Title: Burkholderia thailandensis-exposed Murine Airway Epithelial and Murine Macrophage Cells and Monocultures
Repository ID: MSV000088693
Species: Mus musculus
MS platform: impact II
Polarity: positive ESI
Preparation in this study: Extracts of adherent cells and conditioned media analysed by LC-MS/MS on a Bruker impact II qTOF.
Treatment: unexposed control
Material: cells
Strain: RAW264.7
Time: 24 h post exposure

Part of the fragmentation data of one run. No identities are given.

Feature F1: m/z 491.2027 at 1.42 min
114.037 21
136.061 11
160.043 100
162.076 17
176.071 20
217.065 14
289.140 22
307.152 12
411.683 5
491.202 17

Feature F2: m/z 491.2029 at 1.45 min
114.037 17
144.065 8
160.043 100
162.076 18
176.071 20
217.064 19
289.141 15
307.151 17
482.197 5
491.201 25

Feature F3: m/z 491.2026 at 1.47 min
114.037 15
144.066 9
160.042 100
162.076 18
176.071 19
217.065 15
289.139 17
307.151 14
411.685 5
482.197 6
491.203 36

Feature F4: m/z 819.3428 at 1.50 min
120.065 3
144.066 7
160.043 40
163.108 68
176.071 45
193.097 21
217.064 10
289.140 24
335.107 18
819.343 100

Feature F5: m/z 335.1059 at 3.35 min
81.043 6
91.053 16
114.037 9
128.052 24
159.092 20
173.051 7
176.071 13
190.055 5
243.095 7
289.101 28
335.107 100

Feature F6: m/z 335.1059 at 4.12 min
91.053 21
100.039 3
114.037 12
128.052 22
176.071 15
203.082 7
289.101 23
335.106 100

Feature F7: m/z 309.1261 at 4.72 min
91.053 29
100.039 17
102.037 2
128.052 70
136.075 11
146.063 4
174.058 62
177.102 9
263.122 9
309.127 100

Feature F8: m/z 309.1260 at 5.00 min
91.053 27
100.038 16
102.037 2
128.052 73
136.075 9
146.063 3
174.058 57
177.102 10
263.122 8
309.127 100

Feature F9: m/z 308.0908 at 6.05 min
108.044 81
154.061 12
156.076 100
218.023 9

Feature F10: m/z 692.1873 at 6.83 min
182.024 27
198.052 49
239.079 3
313.099 5
357.088 100

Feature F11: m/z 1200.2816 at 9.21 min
72.079 2
86.095 10
120.079 6
244.093 18
357.142 14
1200.286 100

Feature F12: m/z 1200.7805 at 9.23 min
72.079 17
86.095 55
104.052 22
120.080 37
216.096 15
229.084 18
244.093 100
246.107 26
319.198 16
357.140 62
470.225 53
571.275 25
1198.501 25
1199.078 36

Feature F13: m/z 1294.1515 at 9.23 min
86.095 8
244.093 16
357.141 14
470.224 8
1291.168 6
1291.377 9
1292.536 100

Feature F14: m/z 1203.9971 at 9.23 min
86.095 6
120.080 4
244.093 14
357.140 13
470.223 8
1200.283 100
1201.858 12
1202.073 10

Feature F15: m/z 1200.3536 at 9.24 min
86.095 63
120.080 29
244.093 100
357.140 70
470.225 57

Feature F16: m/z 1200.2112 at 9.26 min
72.079 17
86.095 48
120.081 38
244.094 94
357.140 100
470.224 65

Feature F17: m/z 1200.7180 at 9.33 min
86.095 58
120.080 26
244.093 100
1199.078 57

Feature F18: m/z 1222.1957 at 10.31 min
441.162 100
755.317 50

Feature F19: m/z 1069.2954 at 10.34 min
72.079 27
86.095 70
102.054 56
120.080 100
216.098 85
241.082 51
288.155 31
312.118 61

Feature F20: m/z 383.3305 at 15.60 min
81.069 23
93.069 21
95.085 33
105.069 24
107.085 28
109.100 33
119.085 25
121.101 25
127.112 20
133.101 30
135.116 33
147.117 42
149.132 23
159.117 21
161.132 48
175.148 18
365.320 19
383.331 100

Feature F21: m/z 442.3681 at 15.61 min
81.069 6
95.085 7
109.100 7
121.100 5
133.101 13
147.117 7
159.117 10
173.133 4
187.146 5
213.165 9
215.179 7
241.196 5
283.243 6
400.358 12
442.368 100

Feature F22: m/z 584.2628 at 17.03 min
227.117 7
271.107 4
286.131 18
299.139 100
584.261 18

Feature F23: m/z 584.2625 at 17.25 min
227.119 5
286.133 13
299.140 100
584.262 18

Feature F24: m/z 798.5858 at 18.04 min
149.023 100
167.034 24
184.073 52
279.159 7
391.283 40
413.266 22

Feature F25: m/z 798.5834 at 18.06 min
71.083 5
113.132 9
149.023 91
184.073 100
279.161 8
391.285 34
413.266 24

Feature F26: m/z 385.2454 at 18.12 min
77.016 3
102.011 87
160.995 100
273.121 37
385.246 85

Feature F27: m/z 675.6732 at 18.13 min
86.095 4
97.101 3
125.000 4
184.073 100
338.342 44

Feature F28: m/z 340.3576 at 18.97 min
74.059 3
88.075 16
102.091 11
340.358 100

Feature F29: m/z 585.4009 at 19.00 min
135.080 100
351.235 10
585.399 10

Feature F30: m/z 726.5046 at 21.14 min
86.096 12
184.073 100
542.487 5
726.501 21

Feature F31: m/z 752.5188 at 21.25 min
81.069 4
86.096 21
121.101 5
146.982 100
752.520 59

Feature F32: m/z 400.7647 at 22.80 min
86.095 19
184.073 100
264.268 5
371.245 17
372.244 9
380.252 15
389.257 18

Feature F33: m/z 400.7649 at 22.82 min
86.095 19
184.073 100
264.268 5
371.245 14
380.251 15
389.255 16
